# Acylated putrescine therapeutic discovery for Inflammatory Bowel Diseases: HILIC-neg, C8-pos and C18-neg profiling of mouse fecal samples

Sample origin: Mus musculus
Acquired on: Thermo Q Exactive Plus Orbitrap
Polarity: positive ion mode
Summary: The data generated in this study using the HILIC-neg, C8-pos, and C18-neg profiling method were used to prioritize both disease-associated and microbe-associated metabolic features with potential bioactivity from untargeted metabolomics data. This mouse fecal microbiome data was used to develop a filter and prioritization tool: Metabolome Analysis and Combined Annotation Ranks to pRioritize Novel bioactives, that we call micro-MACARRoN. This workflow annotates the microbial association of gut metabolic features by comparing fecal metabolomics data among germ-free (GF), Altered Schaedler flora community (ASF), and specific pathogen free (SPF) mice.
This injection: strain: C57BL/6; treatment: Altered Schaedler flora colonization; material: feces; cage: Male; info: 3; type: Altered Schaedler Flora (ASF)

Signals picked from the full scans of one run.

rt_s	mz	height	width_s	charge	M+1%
322	717.543	1.2e7	4	1	44
322	743.559	6.6e6	3	1	40
322	716.546	3.3e6	3	-	-
322	753.614	1.8e6	3	1	60
322	464.312	1.6e6	3	1	29
322	742.562	1.5e6	4	-	-
323	322.273	5.0e6	4	1	23
323	405.277	3.4e6	3	1	22
323	419.292	1.6e6	3	1	19
323	393.277	1.5e6	3	1	26
324	298.273	1.4e7	4	1	19
324	599.433	7.7e6	4	1	41
324	319.194	3.3e6	6	1	20
324	379.262	3.2e6	4	1	21
324	327.229	2.3e6	3	1	19
324	485.359	1.9e6	4	1	32
324	943.713	1.8e6	2	1	52
324	325.211	7.5e6	5	1	22
324	621.415	3.6e6	5	1	35
324	445.366	1.9e6	5	1	32
324	303.229	6.5e6	3	1	22
324	605.451	2.9e6	4	1	35
324	428.315	1.5e6	3	1	33
326	363.252	2.1e7	6	1	25
326	546.352	6.7e6	4	1	29
326	524.370	4.1e7	4	1	29
327	482.323	4.4e6	4	1	27
329	385.234	1.8e6	6	1	24
331	408.308	4.9e6	4	1	24
332	417.368	1.4e6	4	1	28
333	362.326	4.7e6	5	1	22
333	485.359	3.1e6	3	1	31
333	367.281	2.1e7	5	1	22
333	345.299	1.0e7	5	1	23
333	327.289	3.6e6	5	1	22
334	427.356	3.8e6	4	1	33
335	445.367	2.6e6	6	1	32
335	550.386	2.2e6	4	1	33
336	256.263	2.9e6	32	-	-
337	551.434	4.2e6	4	1	35
337	301.211	2.8e6	4	1	18
337	363.181	1.8e6	5	1	18
337	295.194	1.7e6	5	1	18
337	573.416	1.6e6	5	1	37
338	324.289	1.8e6	3	1	22
339	401.341	2.9e6	4	1	28
339	377.268	2.5e6	6	1	24
339	226.180	2.2e6	32	-	-
339	441.333	2.1e6	4	1	28
339	228.195	8.8e6	5	1	13
339	317.304	2.9e6	4	1	21
340	337.270	2.4e6	4	1	22
340	244.190	2.6e6	4	1	15
340	242.211	2.3e6	6	-	-
340	236.071	6.6e6	10	1	11
340	339.286	6.1e6	4	1	21
340	408.308	4.2e6	5	1	25
340	417.368	1.8e6	4	1	25
341	306.276	8.6e6	6	1	21
341	497.376	1.7e6	5	1	30
342	284.294	6.1e7	5	1	19
342	567.581	2.0e6	3	1	38
342	338.341	1.9e6	12	1	25
342	348.289	2.0e6	6	1	25
342	315.336	1.9e6	5	1	20
342	384.346	1.6e6	6	-	-
344	594.379	1.7e6	3	1	37
347	327.226	5.6e6	3	1	19
347	603.465	4.4e6	3	1	39
347	625.447	2.7e6	3	1	39
347	321.209	2.2e6	4	1	21
348	407.293	4.4e6	2	1	21
348	421.308	1.6e6	2	1	29
349	746.593	4.7e6	5	-	-
349	747.590	2.1e7	5	1	49
349	466.328	5.8e6	4	1	29
349	783.661	3.6e6	2	1	47
349	402.337	1.1e7	9	1	26
349	416.353	4.1e6	11	1	25
350	401.342	2.7e6	4	-	-
350	1037.824	1.4e6	2	1	54
351	769.572	3.1e6	6	1	54
351	742.635	3.3e7	7	-	-
351	741.610	1.2e7	7	-	-
351	310.310	7.5e6	6	1	23
351	744.641	4.2e6	6	-	-
351	398.273	1.5e6	8	-	-
351	381.296	2.3e8	9	1	23
351	739.604	1.0e8	7	-	-
351	378.348	2.0e7	6	-	-
351	801.574	2.8e6	5	1	52
351	737.097	3.3e6	3	2	44
352	249.257	8.1e6	6	1	21
352	743.638	1.6e7	7	-	-
352	285.278	1.4e7	5	1	25
352	557.442	4.3e6	3	2	73
352	359.315	1.3e9	6	1	23
352	376.341	6.7e8	6	1	23
352	341.304	4.7e8	5	1	22
352	740.608	4.7e7	7	-	-
352	267.268	4.4e7	6	1	21
352	397.271	6.0e6	8	-	-
352	299.294	5.1e6	5	-	-
352	736.596	3.0e6	3	1	48
353	741.639	6.9e6	7	-	-
353	379.351	2.2e6	5	-	-
354	391.360	3.2e6	10	-	-
355	390.357	1.2e7	10	-	-
355	443.267	2.3e6	8	-	-
357	415.356	2.9e6	6	-	-
358	460.414	4.5e6	4	1	33
359	594.379	2.2e6	7	-	-
363	391.284	1.6e7	4	1	28
363	413.266	4.7e6	4	1	29
363	422.326	1.6e6	4	1	30
364	336.326	4.0e6	5	1	25
364	358.308	1.6e6	4	-	-
368	369.351	6.7e6	5	1	30
368	371.315	2.4e6	4	1	25
370	429.372	8.7e6	4	1	32
370	469.365	8.5e6	4	1	32
370	478.425	2.9e6	4	1	33
370	468.357	2.1e6	4	-	-
372	463.318	2.6e6	4	1	34
373	423.325	1.8e6	4	1	33
377	353.266	3.8e6	28	1	21
378	427.356	2.8e6	4	1	31
378	449.338	1.6e6	3	1	32
379	337.307	2.2e6	4	1	21
380	365.302	2.7e6	4	1	25
381	345.336	5.5e6	4	1	24
381	362.362	3.1e6	4	1	26
381	367.318	1.5e7	4	1	24
382	312.326	3.8e6	5	1	23
386	597.412	6.7e6	4	1	37
386	395.367	1.5e6	4	1	31
387	592.456	2.7e6	4	1	41
387	451.354	2.0e6	4	1	33
388	429.372	5.7e6	4	1	29
388	494.360	1.6e6	4	1	30
390	338.341	2.6e8	5	1	24
390	360.323	4.1e7	5	1	24
390	675.675	2.4e7	4	1	50
390	369.383	1.6e7	5	1	25
390	697.657	8.7e6	3	1	52
390	321.315	2.3e6	4	1	28
390	376.297	2.2e6	5	-	-
390	701.618	1.0e7	4	1	48
390	551.423	2.6e6	6	1	36
392	746.662	4.4e6	3	1	52
392	681.649	2.0e6	3	1	44
392	622.443	5.8e7	4	1	35
392	369.335	4.5e6	4	1	21
392	409.328	2.5e7	4	1	25
392	387.346	1.7e7	4	1	25
392	404.373	1.3e7	4	1	26
392	488.445	7.7e6	4	1	35
392	795.667	1.8e6	3	1	58
393	644.425	2.3e6	4	-	-
395	383.366	4.1e6	4	1	29
395	585.411	9.0e6	5	1	37
395	580.456	5.8e6	4	1	38
398	419.315	8.3e6	12	1	31
398	597.412	4.4e6	4	1	39
398	592.456	2.1e6	4	1	39
399	441.297	3.1e6	10	1	30
401	512.503	2.2e6	4	1	35
406	587.427	1.9e6	3	1	37
408	601.433	2.2e6	6	-	-
408	615.401	1.5e6	6	-	-
409	398.385	3.5e6	5	1	16
410	569.431	1.4e6	9	-	-
410	599.427	2.5e7	6	1	39
410	594.472	1.6e7	5	1	39
410	397.382	1.1e7	5	-	-
410	433.330	1.6e6	8	1	29
415	568.426	2.4e6	10	-	-
415	551.424	2.8e6	4	1	40
421	601.443	7.4e6	4	1	39
421	596.488	2.5e6	4	1	39
422	395.349	1.0e7	5	1	26
422	373.367	3.3e6	4	1	27
422	390.393	2.9e6	4	1	23
422	439.393	2.0e6	5	1	34
422	479.385	1.6e6	5	1	33
424	340.357	7.3e6	4	1	24
427	516.477	2.2e6	4	1	36
428	447.346	1.8e6	8	1	33
429	366.372	4.7e6	5	1	27
429	421.365	4.6e6	5	-	-
431	431.351	1.7e6	4	1	32
431	540.534	2.6e6	6	1	39
431	385.346	2.5e6	4	1	30
432	437.360	5.6e6	4	1	27
432	432.404	2.2e6	4	1	30
432	415.378	1.9e6	3	1	25
432	585.108	1.5e6	9	1	20
436	429.372	8.8e6	4	1	31
436	469.364	4.9e6	4	1	33
436	568.427	1.5e6	8	1	50
440	411.362	1.0e7	5	1	32
440	433.344	2.4e6	4	1	32
444	663.482	2.4e6	3	1	46
444	604.455	1.6e6	10	3	111
445	685.463	1.8e6	4	1	45
447	399.361	2.4e7	4	1	29
447	421.343	3.9e6	4	1	32
449	531.407	2.5e6	5	1	36
451	551.424	1.9e6	4	1	41
452	411.361	1.8e7	4	1	32
452	433.343	2.7e6	4	1	34
453	623.802	2.2e6	9	3	102
453	402.394	1.7e6	3	1	25
453	569.433	1.8e6	3	1	38
453	599.445	1.7e6	4	1	45
453	568.426	1.6e6	6	-	-
455	710.532	1.8e6	6	-	-
455	687.510	1.4e6	10	1	12
458	672.834	1.6e6	10	1	14
459	657.825	1.6e6	8	-	-
460	658.159	1.8e6	8	-	-
461	568.565	5.8e6	5	1	40
461	756.558	4.7e6	4	1	44
461	643.484	2.7e6	9	3	61
461	740.520	1.6e6	4	1	43
461	734.576	5.1e6	4	1	46
461	423.380	1.7e6	3	1	29
462	643.149	2.7e6	9	-	-
462	368.388	1.5e6	4	1	21
463	416.364	3.1e6	4	1	39
464	413.377	7.0e7	4	1	32
464	444.419	2.0e6	6	1	37
464	435.359	9.9e6	4	1	33
464	825.747	2.2e6	3	1	61
464	706.523	1.7e6	7	3	113
465	692.182	1.9e6	9	-	-
466	449.396	1.5e6	4	1	31
466	691.847	1.6e6	8	1	29
468	677.172	1.6e6	10	3	106
470	662.498	2.5e6	10	3	116
470	465.391	4.5e6	4	1	29
470	443.409	1.5e6	5	-	-
470	460.435	2.3e6	5	1	30
473	725.870	1.5e6	7	3	121
474	716.522	2.3e6	5	1	44
474	679.538	2.2e7	3	1	39
474	721.584	2.0e6	4	1	44
474	650.475	1.6e6	3	1	47
474	711.195	1.8e6	8	3	111
475	431.386	6.9e6	4	1	28
475	445.367	2.2e6	5	1	30
476	430.380	1.5e7	4	-	-
476	429.372	8.9e6	5	-	-
476	397.382	7.1e6	3	1	32
476	580.529	2.9e6	4	-	-
476	716.566	4.0e6	4	1	44
476	576.498	3.1e6	15	1	41
476	738.547	2.4e6	5	1	44
476	696.519	1.8e6	8	3	117
477	682.178	3.1e6	10	-	-
477	700.490	2.2e6	6	1	42
478	682.513	2.1e6	9	-	-
479	681.844	2.9e6	9	-	-
480	641.509	2.6e6	4	1	42
480	730.541	1.6e6	9	3	101
481	556.529	3.8e6	4	1	36
481	360.323	3.5e6	52	1	24
481	578.511	3.3e6	7	1	36
481	688.490	2.9e6	4	1	38
481	685.623	3.6e6	4	1	51
482	236.071	8.2e6	136	1	11
483	716.201	1.7e6	10	1	16
484	715.866	1.5e6	9	1	37
485	716.536	1.6e6	8	-	-
486	693.553	1.3e7	5	1	39
486	701.860	1.9e6	9	-	-
486	444.419	1.6e6	5	1	31
487	701.191	2.7e6	9	3	119
488	596.596	1.6e7	3	1	41
488	664.490	2.4e6	4	1	42
488	592.492	1.8e6	3	1	39
490	554.477	1.8e6	4	1	39
490	852.558	1.6e6	3	1	46
490	750.223	1.6e6	8	-	-
492	735.548	1.6e6	9	1	14
493	714.505	2.9e6	5	1	39
493	592.526	3.8e6	4	1	44
493	570.545	3.3e6	4	1	40
493	536.164	1.5e6	4	1	49
494	720.538	2.3e6	9	3	119
494	703.573	8.8e6	4	1	43
496	702.505	3.9e6	7	1	44
497	550.627	4.2e6	5	1	40
497	939.600	1.6e6	3	1	56
500	782.568	1.6e7	4	1	47
501	739.885	1.9e6	10	3	129
502	732.552	1.8e6	6	1	46
503	560.500	4.2e6	4	1	38
503	538.519	3.0e6	4	1	37
503	740.545	6.6e6	4	1	49
503	678.505	2.9e6	4	1	43
505	705.589	2.1e6	4	1	46
507	962.815	2.6e6	3	1	69
507	490.425	1.7e8	4	1	35
507	473.398	4.4e7	4	1	34
507	504.440	2.1e7	4	1	35
507	495.379	9.2e6	4	1	34
507	531.451	5.9e6	4	1	36
507	511.353	2.2e6	4	1	39
508	759.901	1.5e6	9	-	-
508	759.232	2.0e6	8	1	40
510	758.568	4.3e7	4	1	51
510	780.549	5.2e6	3	1	47
511	716.521	1.6e7	4	1	44
512	782.568	7.1e6	3	1	48
512	540.534	1.5e6	7	1	39
514	624.628	9.3e6	3	1	44
514	587.464	2.5e6	4	1	39
514	582.509	1.9e6	4	1	37
514	653.453	1.4e6	4	1	42
514	637.479	1.2e7	4	1	43
514	632.524	8.9e6	3	1	42
515	778.915	1.7e6	8	3	71
519	784.584	1.6e7	4	1	50
519	578.513	1.5e6	3	1	42
519	561.487	1.5e6	3	1	43
520	734.568	8.3e6	4	1	45
524	613.479	8.0e6	6	1	40
524	608.524	5.3e6	5	1	40
526	552.432	1.7e6	4	1	55
526	583.450	1.5e6	4	1	43
530	782.565	2.0e6	3	1	45
530	760.584	2.1e7	5	1	47
531	655.468	3.7e6	5	1	43
531	617.513	2.5e6	4	1	41
532	634.539	8.4e7	4	1	43
532	639.494	5.0e7	5	1	44
532	648.554	1.0e7	4	1	44
532	768.575	4.7e6	3	1	49
532	337.272	1.9e6	3	1	23
534	584.524	3.3e6	4	1	39
534	579.440	2.7e6	5	1	46
534	589.479	2.4e6	5	1	38
536	610.183	3.6e6	4	1	52
536	397.382	2.1e6	4	1	31
538	540.534	5.2e6	4	1	40
538	360.323	2.4e6	7	1	23
538	523.508	2.2e6	4	1	41
538	808.581	1.8e6	3	1	47
538	786.599	1.7e7	4	1	51
540	810.599	2.8e6	4	1	51
542	575.502	1.6e6	4	1	43
542	313.273	1.8e6	4	1	20
542	610.540	4.2e7	3	1	41
542	615.495	3.7e7	4	1	41
542	624.555	6.3e6	4	1	43
542	631.469	2.7e6	5	1	45
543	490.461	4.2e6	3	1	33
546	615.438	2.6e6	3	1	41
546	593.456	5.6e6	4	1	43
547	702.542	1.6e6	4	1	46
547	553.458	1.6e6	3	1	39
547	548.503	1.2e7	4	1	39
547	562.518	2.5e6	3	1	40
548	840.652	3.7e6	3	1	50
548	763.568	3.5e6	3	1	47
549	758.612	1.7e6	3	1	47
549	818.670	4.4e6	4	1	56
549	650.570	6.3e6	4	1	46
549	601.517	1.7e6	4	1	44
550	636.555	5.9e7	4	1	44
550	641.510	3.4e7	5	1	43
550	657.484	2.6e6	5	1	54
550	551.502	2.8e6	5	1	38
550	663.452	4.6e7	3	1	48
550	680.479	2.5e7	4	1	46
550	694.494	8.8e6	4	1	47
550	721.505	3.7e6	4	1	52
551	685.434	3.7e6	5	1	51
552	844.686	3.2e6	3	1	56
552	586.540	8.7e6	4	1	37
552	866.668	2.6e6	4	1	57
552	313.273	1.6e6	5	1	21
552	600.555	1.4e6	4	1	42
553	591.495	6.6e6	4	1	39
555	693.563	1.7e6	5	1	49
556	788.615	3.0e6	4	1	47
556	824.657	2.2e6	3	1	48
560	617.510	1.6e7	4	1	42
560	633.484	1.6e6	4	1	37
560	612.555	2.0e7	3	1	40
560	626.571	3.3e6	3	1	43
561	832.686	3.1e6	3	1	56
561	854.668	3.1e6	4	1	56
564	492.477	1.9e6	3	1	35
564	568.566	2.5e6	4	1	41
568	643.526	1.9e7	4	1	45
568	638.571	1.7e7	4	1	43
568	652.586	2.5e6	4	1	48
568	659.500	1.9e6	5	1	40
